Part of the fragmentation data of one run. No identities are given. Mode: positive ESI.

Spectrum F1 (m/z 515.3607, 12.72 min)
> 50 %	395.3021 / 350.2317 / 258.1649
15–50 %	457.3266 / 435.2559 / 396.2638 / 351.2257 / 350.7503 / 259.1749
4–15 %	497.3170 / 496.3960 / 495.3129 / 492.9531 / 489.1514 / 485.0914 / 481.2898 / 478.4631 / 471.3527 / 458.2878 / 439.0988 / 436.2733 / 425.2253 / 415.1614 / 413.1720 / 397.2208 / 394.3467 / 391.2356 / 366.2004 / 351.7423 / 343.1272 / 337.0789 / 329.2151 / 300.3217 / 282.3084 / 271.1968
≤ 4 %	454.3657

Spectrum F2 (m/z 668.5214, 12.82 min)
> 50 %	210.1255
15–50 %	648.4003 / 541.2592 / 337.1028 / 228.0972 / 214.1223 / 196.0779
4–15 %	651.3760 / 650.5152 / 650.0687 / 649.7674 / 649.3809 / 648.0139 / 641.3036 / 640.3605 / 635.2881 / 634.2938 / 633.3308 / 632.2702 / 631.3919 / 630.4255 / 630.2043 / 625.2227 / 624.2722 / 556.3325 / 555.2454 / 542.2882 / 532.7753 / 501.2713 / 459.2653 / 455.3739 / 442.2960 / 441.3436 / 371.1894 / 339.1550 / 211.1062

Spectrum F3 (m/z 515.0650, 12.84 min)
> 50 %	498.3016 / 497.0461 / 496.1355 / 495.3353 / 495.0800 / 397.1779
15–50 %	504.7054 / 497.4727 / 496.4296 / 481.2463 / 480.2627 / 479.3412 / 478.2915 / 477.3186 / 477.0900 / 473.8420 / 470.2355 / 460.1703 / 459.0322 / 457.0412 / 455.2794 / 441.1594 / 440.3538 / 436.3940 / 435.4514 / 435.2359 / 421.1699 / 415.3021 / 401.1542 / 377.1790 / 363.2208 / 350.2082 / 340.1722 / 318.2428 / 287.0983 / 258.2079

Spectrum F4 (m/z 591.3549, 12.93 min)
> 50 %	411.3435
15–50 %	429.3589 / 412.3196
4–15 %	430.3531
≤ 4 %	589.4025 / 555.3691 / 554.3538 / 553.3632 / 545.1891 / 437.0531 / 271.9594

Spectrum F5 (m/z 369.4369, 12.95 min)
> 50 %	352.2837 / 351.1906 / 350.2485
15–50 %	367.2965 / 356.0531 / 350.8817 / 333.2776 / 327.0566 / 324.2634 / 314.0219 / 269.2406 / 242.1258 / 241.1234 / 228.1845 / 204.1728 / 187.1749 / 163.1155 / 147.1156 / 123.0531

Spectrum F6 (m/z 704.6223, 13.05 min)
> 50 %	577.2852 / 350.1607
15–50 %	684.5742 / 578.2774 / 477.2691 / 351.1494
4–15 %	686.5597 / 685.5806 / 654.4579 / 478.2159 / 368.1610 / 364.1421 / 233.1096 / 232.0947
≤ 4 %	667.3173 / 655.5366 / 654.6672 / 617.2255 / 592.3623 / 591.3234 / 590.2415 / 585.3169 / 579.2141 / 573.3914 / 546.3030 / 545.3150 / 544.3740 / 533.3990 / 529.6442 / 495.2073 / 391.2950 / 369.2331 / 365.1175 / 352.1445 / 250.0830 / 210.1353

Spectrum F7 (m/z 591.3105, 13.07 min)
> 50 %	411.3194
15–50 %	589.3459 / 574.3242 / 554.2877 / 553.3445 / 429.3475 / 412.4283
4–15 %	583.1891 / 575.3364 / 574.6925 / 573.3160 / 572.3930 / 571.5995 / 560.4320 / 559.4098 / 558.3437 / 555.1184 / 545.1113 / 544.2413 / 517.2719 / 514.8345 / 511.1288 / 465.0217 / 451.2925 / 448.0780 / 433.1942 / 430.3254 / 357.1718 / 337.1465 / 326.2601 / 322.2826 / 308.0466 / 296.1107 / 294.2553 / 263.0554 / 220.0220

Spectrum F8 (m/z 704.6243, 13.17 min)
> 50 %	577.2456 / 350.1287
15–50 %	578.2701 / 477.2584 / 351.1816 / 232.1000
4–15 %	685.4191 / 478.2288 / 368.1721 / 250.0475
≤ 4 %	686.3612 / 684.5308 / 672.5847 / 667.4185 / 654.4440 / 648.3802 / 632.2824 / 615.2120 / 590.1925 / 579.2542 / 573.2036 / 563.4184 / 562.1995 / 531.2405 / 504.2659 / 501.2717 / 480.2117 / 466.2093 / 449.2685 / 418.3031 / 407.2758 / 352.1608 / 349.3716 / 252.9282 / 233.0457 / 210.0652

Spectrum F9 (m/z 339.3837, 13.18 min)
> 50 %	321.2711
15–50 %	322.2844 / 303.2911
4–15 %	304.2509 / 283.1545 / 269.2044 / 255.1995 / 241.1706 / 227.1679 / 219.2423 / 213.1530 / 205.2144 / 185.1094 / 153.1189 / 149.1307 / 125.1541
≤ 4 %	320.8331 / 265.2039 / 237.2654 / 223.0930 / 209.1747 / 199.1700 / 195.2469 / 194.9992 / 193.1472 / 191.1036 / 181.1444 / 177.1483 / 171.1478 / 167.1214 / 163.1687 / 157.0956 / 143.1049 / 141.1543 / 139.1231 / 135.0866

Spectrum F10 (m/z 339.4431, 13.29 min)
> 50 %	321.2505 / 303.2974
15–50 %	322.3717 / 322.0689 / 304.2435 / 283.0678 / 227.1467 / 171.1435 / 157.0086
4–15 %	331.1466 / 312.1778 / 280.0872 / 279.1135 / 269.2014 / 265.0533 / 256.1468 / 255.3010 / 249.0843 / 223.1469 / 199.0888 / 191.2030 / 185.0685 / 182.1157 / 181.1604 / 163.1228 / 141.1047 / 129.0221 / 122.0840 / 121.0842

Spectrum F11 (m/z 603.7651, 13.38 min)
> 50 %	595.2760 / 585.1951 / 483.2346
15–50 %	593.4146 / 593.1001 / 592.6558 / 587.0709 / 586.2801 / 585.6173 / 584.2824 / 575.7854 / 575.3148 / 573.3950 / 570.2067 / 569.3337 / 568.4614 / 562.2440 / 561.4268 / 561.0443 / 541.2983 / 522.5697 / 485.3897 / 482.5731 / 461.7417 / 461.0846 / 411.0856 / 377.2041 / 321.3028 / 314.2930 / 313.1686 / 311.1445 / 309.0711 / 305.1783 / 300.1549 / 210.0860 / 188.0425

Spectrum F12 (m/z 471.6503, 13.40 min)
> 50 %	453.3957 / 452.2526 / 443.2096 / 433.1159 / 420.4280 / 385.1081 / 379.3967 / 359.0253 / 333.2719 / 261.0791
15–50 %	469.5219 / 454.5580 / 454.3031 / 453.1264 / 437.2141 / 434.4004 / 429.1523 / 425.2775 / 425.0847 / 424.1798 / 423.1162 / 414.9904 / 413.1159 / 366.2425 / 359.2271 / 343.9907 / 342.0218 / 338.1779 / 337.0219 / 325.2723 / 320.3033 / 266.3036 / 249.1470 / 213.9904 / 157.0298 / 152.9908

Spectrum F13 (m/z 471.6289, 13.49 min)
> 50 %	455.2003 / 454.2868 / 453.2500 / 440.2667 / 439.2254 / 188.0965
15–50 %	462.2101 / 453.5127 / 452.4036 / 447.8342 / 435.2184 / 434.0684 / 428.7651 / 427.1076 / 426.3809 / 424.3185 / 414.3282 / 405.1782 / 401.1807 / 385.2783 / 379.1794 / 365.7718 / 361.2056 / 359.1597 / 341.0843 / 339.1696 / 337.2465 / 333.0762 / 329.1708 / 299.1779 / 268.0630 / 267.1149 / 252.9933 / 251.1156 / 190.9078 / 189.2357

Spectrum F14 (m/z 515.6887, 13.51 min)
> 50 %	507.2552 / 496.3092 / 207.0463
15–50 %	507.7575 / 498.2570 / 497.3507 / 491.9082 / 479.3915 / 475.2732 / 395.2399 / 373.2591 / 322.1069 / 311.2582
4–15 %	511.7154 / 508.1798 / 505.2099 / 504.5793 / 478.3375 / 476.1583 / 471.0924 / 469.3345 / 455.3283 / 454.3847 / 443.1172 / 438.2387 / 437.2970 / 435.2583 / 403.2160 / 396.2194 / 372.2172 / 371.3312 / 284.0313 / 263.1163 / 262.0530 / 204.0528 / 169.1778

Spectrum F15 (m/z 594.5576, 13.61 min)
> 50 %	577.3205 / 576.3268
15–50 %	575.4213 / 559.2731 / 558.2848 / 463.2960 / 447.3099 / 296.0901
4–15 %	584.6382 / 570.1775 / 554.2979 / 553.2554 / 549.3928 / 549.1311 / 547.3223 / 533.4212 / 531.4202 / 526.3318 / 523.2423 / 511.3369 / 509.3597 / 476.2355 / 469.2675 / 464.2506 / 448.3248 / 435.3619 / 419.1664 / 415.0779 / 387.1782 / 363.3234 / 339.3392 / 317.2268 / 310.3309 / 298.1899 / 297.1632 / 277.1707

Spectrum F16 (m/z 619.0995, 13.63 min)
> 50 %	608.7699 / 601.3020 / 600.3408 / 599.4412
15–50 %	617.4816 / 609.3074 / 608.2417 / 603.2582 / 602.2545 / 596.7341 / 596.2430 / 587.3242 / 585.3000 / 581.3150 / 581.1282 / 573.4495 / 573.2665 / 572.2892 / 549.4170 / 537.3110 / 527.5828 / 499.1482 / 489.5097 / 483.8030 / 445.2274 / 443.2258 / 419.2296 / 415.1599 / 344.1413 / 339.2737 / 336.1488
4–15 %	593.1455 / 575.3367 / 560.8036 / 320.2928 / 261.1414

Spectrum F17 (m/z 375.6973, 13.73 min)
> 50 %	251.1196 / 249.1332
15–50 %	277.1371 / 250.1477 / 223.1215 / 209.1096
4–15 %	305.1738 / 291.1612 / 263.1563 / 252.1215 / 235.0628 / 221.0819 / 211.2167 / 195.0739 / 157.0584
≤ 4 %	347.2063 / 306.1343 / 292.1735 / 279.1770 / 278.1145 / 248.1331 / 236.1685 / 234.2784 / 225.1724 / 224.0836 / 212.0515 / 210.0482 / 207.0767 / 197.1010 / 196.1173 / 194.0309 / 193.1262 / 183.0873 / 181.0765 / 158.9992 / 141.9689

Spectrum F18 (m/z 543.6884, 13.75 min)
> 50 %	263.0815 / 207.0483
15–50 %	337.2417 / 264.1149
4–15 %	359.2453 / 338.2264 / 313.1299 / 297.1810 / 296.0771 / 207.9634
≤ 4 %	525.9973 / 525.2152 / 524.3361 / 509.3440 / 507.3977 / 504.1779 / 500.3262 / 497.3327 / 496.0544 / 472.3911 / 439.4594 / 434.9017 / 426.1166 / 403.1164 / 401.3655 / 381.2094 / 378.2405 / 371.1445 / 360.1704 / 342.3343 / 339.2975 / 320.2417 / 303.2217 / 303.0249 / 279.2215 / 250.0938

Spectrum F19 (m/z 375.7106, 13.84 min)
> 50 %	251.1180 / 249.1642
15–50 %	291.1358 / 250.1135 / 223.1033
4–15 %	305.1429 / 293.1288 / 278.1357 / 277.1671 / 263.1418 / 253.1117 / 252.2130 / 237.1655 / 235.1365 / 225.1503 / 221.1041 / 213.0951 / 211.0950 / 209.0533 / 197.0708 / 183.1438 / 169.0785 / 159.1075 / 157.0518
≤ 4 %	357.1605 / 307.1187 / 296.2032 / 279.0954 / 269.1127 / 248.0843 / 220.1504 / 210.1791 / 198.1268 / 195.0571 / 193.0953 / 171.0965

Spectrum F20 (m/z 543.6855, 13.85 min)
> 50 %	485.3791
15–50 %	486.3832
4–15 %	527.3832 / 525.4397 / 524.2919 / 499.3001 / 487.3827 / 263.0428 / 207.0640
≤ 4 %	537.3430 / 533.1472 / 526.3143 / 507.2096 / 497.4148 / 496.2415 / 484.2997 / 481.0220 / 479.0252 / 461.2729 / 443.2346 / 415.1831 / 387.1526 / 381.1513 / 377.1420 / 371.1848 / 349.1158 / 337.1066 / 336.0771 / 329.2433 / 313.9505 / 313.1793 / 301.1779 / 300.9276 / 287.1924 / 261.1221 / 231.7835

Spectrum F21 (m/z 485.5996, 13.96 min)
> 50 %	467.3842 / 395.2915 / 359.1156 / 256.2175 / 206.0842
15–50 %	478.1781 / 468.3344 / 466.4297 / 462.4938 / 443.8224 / 440.4926 / 439.3351 / 411.3343 / 374.1155 / 371.2400 / 353.1156 / 344.2423 / 311.2042 / 297.3344 / 294.0531 / 261.1781 / 255.0965 / 252.8968 / 183.0533
4–15 %	464.1154 / 463.4277 / 457.3828 / 440.3031 / 438.9626 / 413.3333 / 409.3023 / 355.7358 / 354.2405 / 325.1780 / 208.0206 / 143.1145

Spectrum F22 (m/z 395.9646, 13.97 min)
> 50 %	377.2718 / 311.2028
15–50 %	378.2739 / 325.1884 / 312.2127 / 307.1799 / 293.2007 / 269.1792 / 251.1403
4–15 %	376.3819 / 337.2355 / 335.2215 / 326.2213 / 313.2081 / 308.2385 / 299.1740 / 297.1619 / 294.1893 / 283.2066 / 279.1643 / 271.1757 / 270.2389 / 253.1378 / 252.1112 / 241.1366 / 237.1241 / 227.1466 / 213.1300 / 199.1242
≤ 4 %	295.1444 / 265.1438 / 255.2380 / 223.1937 / 215.1231 / 209.0898 / 185.1298

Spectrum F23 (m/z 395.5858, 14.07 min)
> 50 %	377.2764 / 311.1858
15–50 %	378.2903 / 325.2319 / 307.2361 / 293.1818 / 269.1299 / 251.1194
4–15 %	367.3198 / 337.2102 / 335.2392 / 321.3723 / 313.1343 / 312.2108 / 308.2438 / 297.1295 / 294.1699 / 283.2794 / 279.1419 / 271.1616 / 253.1503 / 252.1831 / 241.1471 / 237.1379 / 201.0522
≤ 4 %	379.3017 / 338.1672 / 299.1126 / 270.1208 / 266.1414 / 255.2013 / 231.0456 / 223.0669 / 215.0757 / 199.1187 / 185.1595

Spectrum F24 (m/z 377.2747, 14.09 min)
> 50 %	293.1741 / 251.1650 / 171.1087 / 159.0877 / 157.0705
15–50 %	263.1470 / 253.1735 / 252.1655 / 249.0630 / 225.0974 / 211.1206 / 197.0816 / 185.0893 / 143.0085
4–15 %	335.2950 / 307.1033 / 297.2388 / 294.0890 / 284.1908 / 283.1966 / 267.1919 / 265.2338 / 250.0282 / 239.1017 / 237.1718 / 223.1450 / 209.1399 / 201.1465 / 199.1262 / 196.0313 / 195.0075 / 183.0289 / 169.0219 / 158.0443 / 154.9675 / 131.1230

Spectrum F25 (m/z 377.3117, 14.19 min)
> 50 %	293.1843 / 253.1502 / 251.1579 / 249.0414 / 171.0913 / 159.0695 / 157.0565
15–50 %	307.1792 / 305.1538 / 252.0893 / 237.1502 / 225.1546 / 223.0559 / 211.0714 / 209.0235 / 199.0927 / 197.0757 / 185.0840
4–15 %	358.2449 / 349.2180 / 321.1646 / 297.2013 / 295.2095 / 291.0558 / 279.1978 / 265.1473 / 263.1123 / 227.0829 / 195.0614 / 177.0752 / 158.1114 / 155.0966 / 151.1010 / 142.0673 / 133.0362 / 129.0605

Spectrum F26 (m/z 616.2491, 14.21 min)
> 50 %	336.1147
15–50 %	614.2982 / 599.4419 / 598.4353 / 597.3713 / 596.3713 / 579.2630 / 578.3406 / 577.3121 / 535.2703 / 335.1450 / 307.2893
4–15 %	614.5505 / 606.3459 / 600.6019 / 600.3737 / 597.9217 / 597.0680 / 581.2684 / 580.0953 / 570.4042 / 569.2117 / 555.3517 / 536.2505 / 519.3416 / 418.2664 / 416.2504 / 415.2306 / 337.1974 / 334.0086 / 323.1533 / 319.1877 / 317.2784 / 308.2468 / 279.1976 / 235.9736

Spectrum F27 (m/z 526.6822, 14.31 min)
> 50 %	270.2518
15–50 %	300.2684 / 271.2492
4–15 %	509.3605 / 508.5358 / 301.3185 / 282.2447
≤ 4 %	508.7448 / 505.1370 / 502.7560 / 490.5685 / 479.2110 / 478.4774 / 468.7910 / 468.3031 / 399.3031 / 393.1505 / 372.2718 / 272.3178

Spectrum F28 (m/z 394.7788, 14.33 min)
> 50 %	281.1277
15–50 %	377.3061 / 375.3107 / 311.2006 / 269.1737 / 149.9336 / 148.9880
4–15 %	376.2703 / 374.9666 / 325.1996 / 309.2458 / 307.3260 / 307.0862 / 305.2492 / 293.1578 / 291.1398 / 283.1671 / 282.1279 / 280.1338 / 279.7036 / 279.1139 / 268.1008 / 267.1335 / 265.1536 / 263.8862 / 262.9386 / 255.0985 / 253.1480 / 251.1149 / 237.1042 / 229.0362 / 227.0478 / 183.0880 / 166.9858 / 163.1458 / 150.9761

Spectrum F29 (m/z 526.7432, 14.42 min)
> 50 %	270.2821
15–50 %	300.2494
4–15 %	509.3262 / 508.4629 / 507.3929 / 327.1354 / 282.2817 / 271.2773
≤ 4 %	525.1577 / 516.2496 / 511.3625 / 510.3535 / 509.5631 / 508.0180 / 504.8373 / 502.4199 / 495.3323 / 493.4193 / 490.2375 / 485.0582 / 484.0501 / 468.3289 / 463.3575 / 439.3363 / 438.1840 / 425.2523 / 413.3933 / 411.3180 / 393.1785 / 386.1749 / 344.3635 / 328.1295 / 301.3137 / 283.1703 / 272.2512 / 266.1561

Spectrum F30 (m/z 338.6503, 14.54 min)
> 50 %	321.2606 / 303.2626
15–50 %	322.2226 / 304.3246
4–15 %	282.2959 / 268.2543 / 254.1844 / 240.2176 / 233.2283 / 226.1844 / 219.2121 / 212.1886 / 205.1358 / 191.1171 / 181.2088 / 177.1016 / 163.2014 / 149.1638 / 139.0816 / 135.0685 / 125.1058 / 121.0214 / 111.1020 / 109.1089
≤ 4 %	241.1285 / 237.1085 / 223.1015 / 221.2026 / 193.1436 / 184.1321 / 156.0834 / 137.1304 / 128.1021 / 123.1273 / 114.0855 / 110.0843

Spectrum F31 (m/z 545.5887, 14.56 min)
> 50 %	296.2858
15–50 %	529.3617 / 526.3306 / 500.3730 / 377.2581 / 349.1252 / 295.2584 / 263.0395 / 207.0527
4–15 %	543.5286 / 528.5039 / 525.2659 / 511.3304 / 503.3397 / 501.1210 / 495.4919 / 491.2989 / 490.2346 / 488.4489 / 475.3281 / 473.1992 / 468.3475 / 429.1917 / 372.2678 / 369.3584 / 361.2906 / 361.1219 / 336.7421 / 327.2025 / 319.1867 / 301.3470 / 285.2419 / 264.0656 / 254.1128 / 210.0071 / 163.2015

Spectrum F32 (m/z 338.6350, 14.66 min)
> 50 %	321.2819 / 303.2940
15–50 %	322.2790 / 304.2830
4–15 %	268.2532 / 254.1848 / 247.1949 / 240.2746 / 226.1786 / 223.1495 / 212.1613 / 205.1776 / 195.1356 / 184.1778 / 177.1145 / 163.1238 / 153.1397 / 151.1226 / 149.0984 / 137.1311 / 135.1273 / 123.1366 / 121.0356 / 111.0869 / 109.0793
≤ 4 %	305.1889 / 282.1659 / 251.1530 / 239.0498 / 219.1935 / 197.0400 / 193.2065 / 191.0844 / 179.1316 / 156.1728 / 142.0999

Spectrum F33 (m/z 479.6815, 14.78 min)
> 50 %	197.0286
4–15 %	463.3149 / 462.3553 / 460.4874 / 448.1940 / 442.2474 / 439.2763 / 418.4594 / 407.3655 / 389.2405 / 383.2095 / 381.1467 / 349.1174 / 321.0898 / 285.1614 / 255.0621 / 198.1483 / 196.0714
≤ 4 %	461.3977 / 460.8737 / 452.1246 / 448.3698 / 436.3972 / 435.7095 / 416.4591 / 415.2407 / 374.2718 / 355.3055 / 350.0233 / 322.3259 / 317.3032 / 313.1780 / 296.0843 / 287.2405 / 240.1800 / 199.1154

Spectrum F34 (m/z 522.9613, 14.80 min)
> 50 %	298.3259 / 270.3084
15–50 %	271.2423
4–15 %	521.2474 / 507.1545 / 505.2735 / 504.8366 / 504.2876 / 503.4737 / 492.2226 / 475.3476 / 465.4507 / 393.1814 / 391.2185 / 382.1940 / 366.1628 / 356.1161 / 299.3671 / 296.2336 / 283.1671 / 255.0339
≤ 4 %	506.4646 / 465.1941 / 463.9702 / 447.3310 / 444.9905 / 433.2847 / 425.3968 / 397.2958 / 394.3503 / 377.9926 / 365.1636 / 349.1701 / 285.1951 / 264.2144 / 253.0375

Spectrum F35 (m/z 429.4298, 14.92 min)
> 50 %	411.3333 / 393.3218
15–50 %	412.3019 / 394.3524
4–15 %	413.3499 / 369.2759 / 331.2486 / 327.3228 / 313.2231 / 295.2446 / 281.1854 / 271.1545 / 253.1634 / 245.1528 / 239.1371 / 231.1613 / 229.1474 / 225.1028 / 215.0931 / 213.1118 / 211.1179 / 203.1482 / 201.1112 / 199.0646 / 197.1361 / 189.0848 / 187.1428 / 185.1184 / 175.0808 / 173.1982 / 171.0840 / 163.0468 / 159.1174 / 157.0259 / 149.1195 / 131.0391

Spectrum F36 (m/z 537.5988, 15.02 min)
> 50 %	255.0961
15–50 %	197.1460
4–15 %	256.1344 / 213.0837
≤ 4 %	527.3031 / 521.3342 / 520.0217 / 492.2738 / 491.4222 / 479.4247 / 465.2567 / 446.3969 / 404.1786 / 399.0020 / 341.0908 / 324.8344 / 297.1785 / 296.2407 / 284.3031 / 282.3231 / 271.0842 / 257.0216 / 217.9594 / 198.0293 / 163.2085

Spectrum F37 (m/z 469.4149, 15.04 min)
> 50 %	435.2549 / 392.2377 / 381.2747
15–50 %	458.4287 / 451.2478 / 449.7405 / 448.7405 / 442.3342 / 441.1781 / 437.7683 / 434.2429 / 433.6909 / 433.2699 / 432.0949 / 426.2403 / 423.0532 / 412.1992 / 398.1840 / 396.2523 / 385.1781 / 384.2214 / 372.2408 / 357.2094 / 338.8660 / 329.6566 / 328.6785 / 325.2497 / 301.1465 / 299.6784 / 285.2365 / 269.2095 / 244.8031 / 239.0149 / 225.0917 / 197.0178 / 190.9601

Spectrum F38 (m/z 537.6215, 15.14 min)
> 50 %	255.0927
15–50 %	256.1090 / 197.0823
4–15 %	497.2031 / 213.0654
≤ 4 %	520.5930 / 519.5251 / 519.1564 / 518.3848 / 493.1329 / 492.7411 / 491.2955 / 479.2093 / 461.2094 / 421.2941 / 369.1471 / 331.1119 / 327.0656 / 326.2098 / 287.0263 / 282.2542 / 215.1564 / 198.1447 / 196.0823

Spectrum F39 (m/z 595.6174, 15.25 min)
> 50 %	313.1380
15–50 %	314.1537 / 271.1006 / 255.1120
4–15 %	213.0652
≤ 4 %	593.4071 / 576.3809 / 424.3204 / 354.9773 / 315.1801 / 273.0830 / 256.0810 / 253.2408

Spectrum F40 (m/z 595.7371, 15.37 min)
> 50 %	313.1485
15–50 %	255.1040
4–15 %	314.1317 / 271.0977 / 213.0453
≤ 4 %	577.2415 / 561.2577 / 461.1189 / 316.0847 / 315.2160 / 312.2635 / 273.1616 / 272.1973 / 256.1196

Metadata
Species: Fungi
Instrument: amaZon X
Preparation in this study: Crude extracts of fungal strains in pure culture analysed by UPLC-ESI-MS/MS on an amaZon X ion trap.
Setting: root endosphere isolate
Method: UPLC-ESI-MS/MS, amaZon X
Material: crude extract of pure fungal culture
Project: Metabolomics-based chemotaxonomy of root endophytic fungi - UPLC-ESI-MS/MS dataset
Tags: Endophytes, Fungi
